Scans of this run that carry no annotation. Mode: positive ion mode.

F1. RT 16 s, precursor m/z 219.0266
(80.9481,20)
(82.9454,100)
(90.9773,55)
(150.9765,26)
(159.0513,20)
(160.0360,29)
(161.0424,13)
(183.0178,12)
(203.0534,58)
(219.0279,96)

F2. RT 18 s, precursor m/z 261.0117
(80.9490,54)
(82.9460,12)
(143.0297,3)
(203.0539,100)
(221.0659,2)

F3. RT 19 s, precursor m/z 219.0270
(85.0297,80)
(86.0342,34)
(90.0541,26)
(144.1080,24)
(159.0285,49)
(159.0646,70)
(177.0608,22)
(184.9843,47)
(203.0508,25)
(219.0252,100)

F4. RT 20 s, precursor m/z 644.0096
(135.0052,6)
(164.9316,12)
(180.9045,4)
(184.9804,14)
(203.0535,20)
(242.9371,5)
(244.9384,4)
(282.9561,6)
(346.9666,10)
(644.0090,100)

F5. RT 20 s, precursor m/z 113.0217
(95.0237,6)
(113.0214,100)

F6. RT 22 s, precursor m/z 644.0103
(164.9286,8)
(184.9805,13)
(203.0544,7)
(217.0658,3)
(280.0883,2)
(282.9559,6)
(326.9088,2)
(346.9699,11)
(404.9238,3)
(644.0117,100)

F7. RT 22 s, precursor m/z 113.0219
(95.0256,10)
(113.0217,100)

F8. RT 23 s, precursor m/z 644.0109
(164.9300,18)
(184.9812,6)
(203.0545,6)
(221.0264,2)
(282.9550,10)
(284.0076,3)
(342.8993,2)
(346.9706,8)
(347.9800,2)
(644.0104,100)

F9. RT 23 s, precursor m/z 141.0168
(82.9471,3)
(95.0620,5)
(98.9843,3)
(99.0821,3)
(122.0427,2)
(123.0573,5)
(141.0165,100)

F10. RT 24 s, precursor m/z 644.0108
(163.0000,2)
(164.9307,8)
(180.9065,2)
(181.0065,2)
(184.9756,4)
(203.0542,11)
(274.9545,2)
(326.9109,4)
(342.8942,3)
(644.0109,100)

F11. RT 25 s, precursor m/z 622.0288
(164.9310,5)
(184.9801,4)
(227.9258,3)
(245.9379,5)
(246.9231,4)
(331.9512,4)
(393.9688,3)
(477.9885,4)
(540.0025,11)
(622.0286,100)

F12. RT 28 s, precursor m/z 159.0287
(77.9995,4)
(97.9690,4)
(111.9700,2)
(124.9955,4)
(141.0681,3)
(141.0880,4)
(142.0209,2)
(159.0296,100)

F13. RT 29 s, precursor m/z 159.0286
(101.0044,3)
(113.0951,4)
(117.0285,4)
(119.0358,3)
(123.0810,5)
(136.9544,3)
(146.9679,6)
(146.9905,4)
(147.0154,4)
(159.0293,100)

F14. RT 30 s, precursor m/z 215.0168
(76.0396,8)
(112.0763,7)
(120.0129,7)
(130.0518,10)
(150.0945,6)
(154.0500,8)
(162.0354,5)
(174.9904,9)
(179.0479,10)
(215.0177,100)

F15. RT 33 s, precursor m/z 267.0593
(86.0978,6)
(105.0578,4)
(132.1048,14)
(137.0460,100)
(149.0204,2)
(155.0334,9)
(175.0714,3)
(196.9571,3)
(199.0039,3)
(267.0619,47)

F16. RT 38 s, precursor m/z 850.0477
(132.1032,14)
(173.9926,5)
(248.9184,6)
(267.0589,14)
(299.9291,7)
(543.9523,6)
(675.9769,9)
(808.0007,100)
(808.9983,17)
(850.0551,9)

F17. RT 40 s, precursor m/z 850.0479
(164.9563,4)
(236.9588,7)
(245.9326,4)
(267.0660,7)
(299.9255,6)
(476.5422,4)
(675.9754,7)
(808.0068,100)
(808.9997,22)
(850.0597,10)

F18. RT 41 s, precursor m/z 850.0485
(152.0550,4)
(226.0191,4)
(227.9274,8)
(344.9348,5)
(655.9658,5)
(675.9848,14)
(756.1088,5)
(807.9968,100)
(809.0055,33)
(850.0552,28)

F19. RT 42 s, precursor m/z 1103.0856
(136.0782,10)
(160.0764,19)
(161.0753,6)
(182.0842,23)
(184.0564,7)
(291.0738,9)
(321.9234,8)
(789.9885,9)
(922.0073,100)
(923.0127,21)

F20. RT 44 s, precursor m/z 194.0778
(84.9602,100)
(129.0166,25)
(136.0612,38)
(139.0042,22)
(147.0343,14)
(164.9743,17)
(170.0654,22)
(174.9916,16)
(175.0509,21)
(183.0168,18)

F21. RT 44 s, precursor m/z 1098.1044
(137.0462,2)
(160.0761,100)
(161.0775,9)
(177.1028,50)
(178.1043,5)
(922.0109,11)

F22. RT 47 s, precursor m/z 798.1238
(115.0581,5)
(135.0025,4)
(160.0767,100)
(161.0812,11)
(177.1046,58)
(178.1068,9)
(191.9530,5)
(385.1244,4)
(480.1393,4)
(622.0334,13)

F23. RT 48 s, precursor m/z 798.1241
(132.0805,5)
(133.0534,4)
(137.0444,6)
(160.0778,100)
(161.0827,5)
(177.1023,45)
(291.0718,5)
(433.0561,3)
(589.9648,3)
(622.0322,12)

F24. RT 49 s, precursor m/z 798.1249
(128.0543,4)
(160.0765,100)
(161.0786,13)
(177.1037,35)
(178.1036,5)
(344.1408,5)
(353.9681,4)
(485.1234,4)
(540.0086,4)
(622.0284,18)

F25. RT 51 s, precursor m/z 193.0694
(129.0178,15)
(132.1037,10)
(133.0540,7)
(136.0627,54)
(139.0050,9)
(147.0328,13)
(170.0667,100)
(174.9925,10)
(176.0715,9)
(183.0160,8)

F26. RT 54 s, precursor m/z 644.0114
(244.8823,8)
(310.9561,7)
(361.8701,12)
(387.3557,8)
(451.0623,10)
(454.9496,9)
(479.9565,7)
(511.9166,7)
(549.0842,9)
(644.0125,100)

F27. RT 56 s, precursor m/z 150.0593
(84.9617,100)
(113.9478,11)
(119.0158,11)
(120.9825,8)
(127.0061,9)
(128.0218,11)
(132.0046,10)
(133.0342,19)
(137.0300,11)
(150.0580,11)

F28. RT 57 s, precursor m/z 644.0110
(236.8663,17)
(296.8674,9)
(303.0533,12)
(307.0060,12)
(327.9147,12)
(402.9465,9)
(445.0169,10)
(457.7076,9)
(497.0630,11)
(644.0073,100)

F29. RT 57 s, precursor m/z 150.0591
(83.9292,9)
(84.9612,100)
(102.9704,19)
(103.0398,8)
(105.0588,9)
(113.0219,8)
(113.9404,9)
(133.0529,9)
(141.0213,12)
(150.0585,18)

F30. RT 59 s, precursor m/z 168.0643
(84.9610,78)
(89.0633,13)
(125.9871,23)
(130.9668,24)
(140.9868,13)
(147.0117,15)
(149.9420,18)
(149.9859,17)
(151.0974,55)
(168.0631,100)

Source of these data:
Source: Mus musculus
Acquired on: maXis 4G
Extract: methanol
Dose: undiluted
Setting: germ-free
Material: peripheral blood plasma
Title: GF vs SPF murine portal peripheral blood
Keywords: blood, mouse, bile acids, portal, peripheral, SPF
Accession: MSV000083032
